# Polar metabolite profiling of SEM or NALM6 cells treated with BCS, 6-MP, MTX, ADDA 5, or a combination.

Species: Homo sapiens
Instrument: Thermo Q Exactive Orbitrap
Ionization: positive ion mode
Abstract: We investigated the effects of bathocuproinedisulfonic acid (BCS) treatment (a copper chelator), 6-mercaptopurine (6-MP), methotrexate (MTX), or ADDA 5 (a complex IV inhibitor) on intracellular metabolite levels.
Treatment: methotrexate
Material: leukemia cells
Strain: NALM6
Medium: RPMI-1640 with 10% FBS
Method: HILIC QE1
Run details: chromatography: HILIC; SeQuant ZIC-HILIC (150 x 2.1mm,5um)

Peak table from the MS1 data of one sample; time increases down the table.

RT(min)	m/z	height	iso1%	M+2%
10.49	569.009	2.4e5	-	-
10.49	746.098	2.2e5	-	-
10.49	316.066	1.9e5	-	-
10.49	177.050	1.7e5	-	-
10.49	450.018	1.2e5	-	-
10.49	483.084	1.0e5	-	-
10.49	382.109	9.8e4	-	-
10.49	438.123	9.1e4	-	-
10.49	342.081	8.9e4	-	-
10.49	280.114	8.1e4	-	-
10.49	163.071	7.0e4	-	-
10.49	285.071	6.9e4	-	-
10.49	356.082	6.5e4	-	-
10.55	334.087	1.8e5	-	-
10.55	181.024	7.5e4	-	-
10.58	124.083	6.0e5	-	-
10.58	124.082	4.9e5	-	-
10.58	362.119	4.5e5	-	-
10.58	124.096	1.6e5	-	-
10.58	376.117	1.3e5	-	-
10.58	308.060	8.4e4	-	-
10.58	154.061	6.7e4	-	-
10.58	221.055	5.2e4	-	-
10.66	360.113	2.4e5	-	-
10.66	365.069	2.0e5	-	-
10.66	307.065	1.7e5	-	-
10.66	243.049	7.9e4	-	-
10.66	462.087	7.6e4	-	-
10.66	156.138	7.3e4	-	-
10.66	377.118	6.0e4	-	-
10.68	277.102	6.5e5	11	-
10.68	370.097	2.3e5	-	-
10.68	470.114	1.2e5	-	-
10.68	388.048	8.6e4	-	-
10.68	243.073	7.6e4	-	-
10.68	202.034	6.4e4	-	-
10.68	507.259	5.3e4	-	-
10.71	348.055	5.8e4	-	-
10.74	183.040	1.8e5	-	-
10.74	246.001	1.6e5	-	-
10.74	162.039	1.2e5	-	-
10.74	374.362	6.2e4	-	-
10.77	451.119	8.2e5	19	-
10.77	206.113	8.0e5	-	-
10.77	230.027	5.5e5	-	-
10.77	147.028	3.9e5	-	-
10.77	189.050	3.8e5	-	-
10.77	181.008	3.5e5	-	-
10.77	231.061	2.9e5	-	-
10.77	351.103	2.7e5	-	-
10.77	361.087	2.3e5	-	-
10.77	251.027	2.2e5	-	-
10.77	513.119	1.4e5	-	-
10.77	495.109	1.3e5	-	-
10.77	410.092	1.1e5	-	-
10.77	344.060	9.0e4	-	-
10.77	161.050	8.4e4	-	-
10.77	165.066	7.9e4	-	-
10.77	112.095	7.8e4	-	-
10.77	172.141	6.5e4	-	-
10.77	425.083	6.2e4	-	-
10.79	100.063	9.2e5	-	-
10.79	124.083	4.7e5	-	-
10.79	167.092	8.4e4	-	-
10.87	155.081	4.8e5	-	-
10.87	352.087	2.9e5	-	-
10.87	383.092	2.4e5	-	-
10.87	469.130	2.1e5	-	-
10.87	434.092	2.0e5	-	-
10.87	484.276	1.8e5	-	-
10.87	404.025	1.7e5	-	-
10.87	452.103	1.7e5	-	-
10.87	474.085	1.5e5	-	-
10.87	410.373	1.4e5	-	-
10.87	112.087	1.4e5	-	-
10.87	189.196	1.1e5	-	-
10.87	416.081	1.1e5	-	-
10.87	502.000	1.1e5	-	-
10.87	437.091	1.1e5	-	-
10.87	187.000	1.0e5	-	-
10.87	436.222	9.6e4	-	-
10.87	143.081	9.2e4	-	-
10.87	497.125	9.2e4	-	-
10.87	422.092	8.7e4	-	-
10.87	457.072	8.7e4	-	-
10.87	432.076	7.9e4	-	-
10.87	171.040	7.9e4	-	-
10.87	172.108	7.5e4	-	-
10.87	384.076	7.3e4	-	-
10.87	302.243	7.1e4	-	-
10.87	249.071	7.0e4	-	-
10.90	242.641	8.7e5	28	-
10.90	598.000	6.8e5	27	14
10.90	216.050	6.7e5	-	-
10.90	260.040	3.1e5	-	-
10.90	314.108	2.8e5	-	-
10.90	336.092	1.7e5	-	-
10.90	379.098	1.7e5	-	-
10.90	206.077	1.6e5	-	-
10.90	453.027	1.5e5	-	-
10.90	289.066	1.2e5	-	-
10.90	475.082	1.2e5	-	-
10.90	387.064	1.1e5	-	-
10.90	275.050	1.1e5	-	-
10.90	268.066	1.1e5	-	-
10.90	191.038	8.8e4	-	-
10.90	158.117	5.4e4	-	-
10.93	255.008	9.1e4	-	-
10.93	286.248	6.8e4	-	-
10.93	286.055	6.6e4	-	-
10.95	174.997	2.2e5	-	-
10.95	740.009	1.5e5	-	-
10.95	211.018	1.4e5	-	-
10.95	301.066	7.9e4	-	-
10.95	788.613	7.5e4	-	-
10.95	193.008	6.9e4	-	-
11.01	244.045	5.3e5	-	-
11.01	240.050	4.3e5	-	-
11.01	274.040	1.5e5	-	-
11.01	618.198	1.1e5	-	-
11.01	323.045	1.0e5	-	-
11.01	261.072	9.9e4	-	-
11.01	480.097	9.9e4	-	-
11.01	226.034	8.1e4	-	-
11.01	165.029	6.2e4	-	-
11.04	208.045	9.4e5	-	-
11.04	104.107	7.1e5	-	-
11.04	176.103	6.2e5	-	-
11.04	228.975	6.1e5	-	-
11.04	213.035	4.6e5	-	-
11.04	158.986	4.1e5	-	-
11.04	270.001	3.8e5	-	-
11.04	377.082	3.8e5	-	-
11.04	338.071	3.7e5	-	-
11.04	139.988	3.5e5	-	-
11.04	141.051	3.4e5	-	-
11.04	319.077	3.4e5	-	-
11.04	165.051	3.4e5	-	-
11.04	157.988	3.1e5	-	-
11.04	118.079	3.1e5	-	-
11.04	115.964	2.7e5	-	-
11.04	102.128	2.7e5	-	-
11.04	230.970	2.4e5	-	-
11.04	443.052	2.3e5	-	-
11.04	172.024	2.3e5	-	-
11.04	82.014	2.3e5	-	-
11.04	215.102	2.2e5	-	-
11.04	386.080	2.1e5	-	-
11.04	200.040	2.0e5	-	-
11.04	320.108	1.9e5	-	-
11.04	360.053	1.9e5	-	-
11.04	229.973	1.8e5	-	-
11.04	88.112	1.8e5	-	-
11.04	181.014	1.6e5	-	-
11.04	194.030	1.5e5	-	-
11.04	344.108	1.5e5	-	-
11.04	566.027	1.4e5	-	-
11.04	211.002	1.3e5	-	-
11.04	302.098	1.3e5	-	-
11.04	412.389	1.3e5	-	-
11.04	315.067	1.3e5	-	-
11.04	200.012	1.2e5	-	-
11.04	141.983	1.2e5	-	-
11.04	254.061	1.2e5	-	-
11.04	196.016	1.1e5	-	-
11.04	349.017	1.0e5	-	-
11.04	465.033	9.9e4	-	-
11.04	344.991	9.3e4	-	-
11.04	269.037	8.2e4	-	-
11.04	183.010	7.6e4	-	-
11.04	502.243	7.5e4	-	-
11.04	330.336	7.1e4	-	-
11.04	280.100	6.8e4	-	-
11.04	374.362	6.2e4	-	-
11.04	142.086	5.9e4	-	-
11.04	226.159	5.9e4	-	-
11.06	154.990	3.5e5	-	-
11.06	199.015	3.2e5	-	-
11.06	199.107	2.7e5	-	-
11.06	198.017	2.6e5	-	-
11.06	271.997	1.7e5	-	-
11.06	618.072	1.1e5	-	-
11.06	226.974	1.1e5	-	-
11.06	169.977	7.8e4	-	-
11.06	151.050	6.7e4	-	-
11.06	311.002	6.4e4	-	-
11.06	194.044	5.6e4	-	-
11.06	179.045	5.5e4	-	-
11.06	170.081	4.8e4	-	-
11.09	236.051	3.3e5	-	-
11.09	182.077	2.5e5	-	-
11.09	165.067	2.2e5	-	-
11.09	292.150	7.4e4	-	-
11.09	244.088	6.9e4	-	-
11.09	123.100	6.0e4	-	-
11.12	235.056	6.3e4	-	-
11.12	129.066	6.0e4	-	-
11.14	500.124	7.6e4	-	-
11.14	278.120	6.6e4	-	-
11.14	188.128	6.4e4	-	-
11.17	124.041	1.6e5	-	-
11.20	366.066	2.5e5	-	-
11.20	265.066	2.1e5	-	-
11.20	263.050	9.3e4	-	-
11.22	126.066	8.1e4	-	-
11.22	333.056	7.2e4	-	-
11.22	195.135	6.1e4	-	-
11.25	518.256	4.9e5	-	-
11.25	380.093	9.6e4	-	-
11.25	152.056	5.4e4	-	-
11.28	126.055	8.4e5	-	-
11.28	95.060	4.6e5	-	-
11.28	590.088	2.1e5	-	-
11.28	115.039	1.8e5	-	-
11.28	428.083	8.3e4	-	-
11.28	467.996	6.4e4	-	-
11.28	108.044	6.3e4	-	-
11.28	156.102	6.2e4	-	-
11.28	298.127	6.2e4	-	-
11.28	314.134	5.7e4	-	-
11.28	114.111	5.5e4	-	-
11.28	202.118	5.5e4	-	-
11.28	470.113	4.8e4	-	-
11.31	203.150	9.0e4	-	-
11.33	124.094	1.0e5	-	-
11.36	124.083	7.3e5	-	-
11.36	124.082	7.2e5	-	-
11.36	76.039	2.7e5	-	-
11.36	277.102	1.6e5	-	-
11.36	124.077	1.4e5	-	-
11.36	467.114	1.2e5	-	-
11.36	149.082	1.2e5	-	-
11.36	100.082	8.4e4	-	-
11.36	286.055	7.3e4	-	-
11.36	259.092	7.3e4	-	-
11.36	420.318	7.2e4	-	-
11.36	99.055	7.1e4	-	-
11.36	266.134	7.1e4	-	-
11.36	162.068	6.3e4	-	-
11.36	301.055	6.2e4	-	-
11.36	154.061	6.0e4	-	-
11.36	462.361	5.7e4	-	-
11.36	167.033	5.2e4	-	-
11.36	388.048	4.6e4	-	-
11.39	190.118	2.7e5	-	-
11.39	454.096	1.5e5	-	-
11.39	124.096	1.2e5	-	-
11.39	618.198	1.2e5	-	-
11.39	211.169	6.0e4	-	-
11.39	182.190	5.1e4	-	-
11.41	336.325	5.4e4	-	-
11.41	279.101	4.3e4	-	-
11.41	396.998	4.1e4	-	-
11.44	263.087	4.2e5	-	-
11.44	267.118	1.8e5	-	-
11.44	206.083	9.8e4	-	-
11.44	137.082	7.0e4	-	-
11.44	348.055	6.5e4	-	-
11.44	262.139	5.9e4	-	-
11.44	176.081	5.3e4	-	-
11.44	485.219	5.3e4	-	-
11.44	142.122	5.0e4	-	-
11.44	663.451	5.0e4	-	-
11.44	192.076	4.5e4	-	-
11.47	249.071	3.0e5	-	-
11.47	245.076	2.8e5	-	-
11.47	362.071	1.4e5	-	-
11.47	259.021	1.0e5	-	-
11.47	170.081	5.8e4	-	-
11.47	546.047	5.7e4	-	-
11.47	449.103	5.7e4	-	-
11.47	181.083	5.3e4	-	-
11.47	177.106	4.8e4	-	-
11.50	133.079	5.9e4	-	-
11.52	621.568	1.3e5	-	-
11.52	708.510	8.7e4	-	-
11.52	314.195	5.8e4	-	-
11.52	142.086	5.7e4	-	-
11.52	97.027	5.2e4	-	-
11.55	613.125	4.6e5	24	-
11.55	320.061	4.1e5	-	-
11.55	444.031	3.3e5	-	-
11.55	565.981	1.4e5	-	-
11.55	416.985	1.2e5	-	-
11.55	344.060	6.6e4	-	-
11.55	451.119	6.3e4	-	-
11.55	205.086	5.9e4	-	-
11.55	227.066	5.0e4	-	-
11.58	523.971	4.2e5	21	-
11.58	506.958	3.6e5	-	-
11.58	524.955	3.1e5	21	-
11.58	528.924	1.7e5	-	-
11.58	356.082	7.9e4	-	-
11.58	563.948	7.7e4	-	-
11.58	368.082	6.2e4	-	-
11.58	304.066	5.4e4	-	-
11.58	151.050	5.2e4	-	-
11.58	308.080	5.1e4	-	-
11.58	200.128	4.5e4	-	-
11.60	305.061	6.9e4	-	-
11.63	125.084	9.1e5	-	-
11.63	124.091	6.5e5	-	-
11.63	124.083	4.5e5	-	-
11.63	76.039	2.6e5	-	-
11.63	72.068	2.4e5	-	-
11.63	245.040	1.3e5	-	-
11.63	126.093	1.2e5	-	-
11.63	85.076	1.2e5	-	-
11.63	337.135	6.9e4	-	-
11.63	325.042	6.6e4	-	-
11.63	170.044	5.8e4	-	-
11.63	370.097	5.1e4	-	-
11.63	332.060	5.0e4	-	-
11.66	417.969	3.8e5	-	-
11.66	97.991	6.8e4	-	-
11.66	450.087	6.8e4	-	-
11.66	205.060	6.3e4	-	-
11.68	363.066	9.2e5	15	-
11.68	439.938	2.3e5	-	-
11.68	405.009	2.1e5	-	-
11.68	310.008	1.3e5	-	-
11.68	256.030	1.0e5	-	-
11.68	359.071	5.7e4	-	-
11.71	709.791	2.9e5	-	-
11.71	602.020	1.8e5	-	-
11.71	297.056	1.8e5	-	-
11.71	422.035	1.6e5	-	-
11.71	176.994	1.3e5	-	-
11.71	503.230	1.2e5	-	-
11.71	396.077	1.0e5	-	-
11.71	292.981	1.0e5	-	-
11.71	315.067	8.8e4	-	-
11.71	305.141	8.6e4	-	-
11.71	289.980	8.0e4	-	-
11.71	828.590	7.5e4	-	-
11.71	333.002	6.7e4	-	-
11.71	406.097	6.4e4	-	-
11.71	227.102	5.6e4	-	-
11.74	263.123	1.7e5	-	-
11.74	331.007	1.4e5	-	-
11.74	385.048	7.3e4	-	-
11.74	139.086	6.4e4	-	-
11.74	663.452	6.3e4	-	-
11.74	212.055	4.5e4	-	-
11.77	215.016	1.6e5	-	-
11.79	362.082	6.6e5	14	-
11.79	361.039	5.7e5	11	-
11.79	461.103	3.0e5	-	-
11.79	606.084	2.8e5	-	-
11.79	378.066	2.5e5	-	-
11.79	710.364	2.2e5	-	-
11.79	319.065	2.2e5	-	-
11.79	383.021	2.0e5	-	-
11.79	709.647	1.2e5	-	-
11.79	398.092	1.1e5	-	-
11.79	264.071	1.1e5	-	-
11.79	525.280	8.6e4	-	-
11.79	495.108	8.1e4	-	-
11.79	152.056	7.7e4	-	-
11.79	292.066	6.6e4	-	-
11.79	497.124	6.4e4	-	-
11.79	286.053	6.1e4	-	-
11.79	434.092	5.4e4	-	-
11.82	322.992	5.0e5	-	-
11.82	621.443	2.2e5	-	-
11.82	341.003	2.2e5	-	-
11.82	827.921	2.0e5	103	-
11.82	617.947	1.1e5	-	-
11.82	206.055	9.0e4	-	-
11.82	362.985	8.6e4	-	-
11.82	337.087	7.1e4	-	-
11.82	570.011	7.0e4	-	-
11.82	398.995	5.5e4	-	-
11.82	304.023	5.3e4	-	-
11.87	100.063	7.7e5	-	-
11.87	85.039	3.7e5	-	-
11.87	124.082	3.4e5	-	-
11.87	320.000	1.0e5	-	-
11.87	181.990	9.8e4	-	-
11.87	124.076	8.3e4	-	-
11.87	266.050	4.8e4	-	-
11.90	546.987	3.4e5	-	-
11.90	243.965	2.2e5	-	-
11.90	284.060	2.1e5	-	-
11.90	359.058	1.8e5	-	-
11.90	234.076	1.5e5	-	-
11.90	445.382	1.0e5	-	-
11.90	124.094	1.0e5	-	-
11.90	439.224	9.3e4	-	-
11.90	344.061	8.7e4	-	-
11.90	348.055	8.3e4	-	-
11.90	484.253	7.7e4	-	-
11.90	284.991	7.4e4	-	-
11.90	573.046	6.4e4	-	-
11.90	244.088	6.3e4	-	-
11.90	338.341	5.9e4	-	-
11.90	306.045	5.6e4	-	-
11.90	151.050	5.5e4	-	-
11.93	384.076	2.7e5	-	-
11.93	337.076	1.6e5	-	-
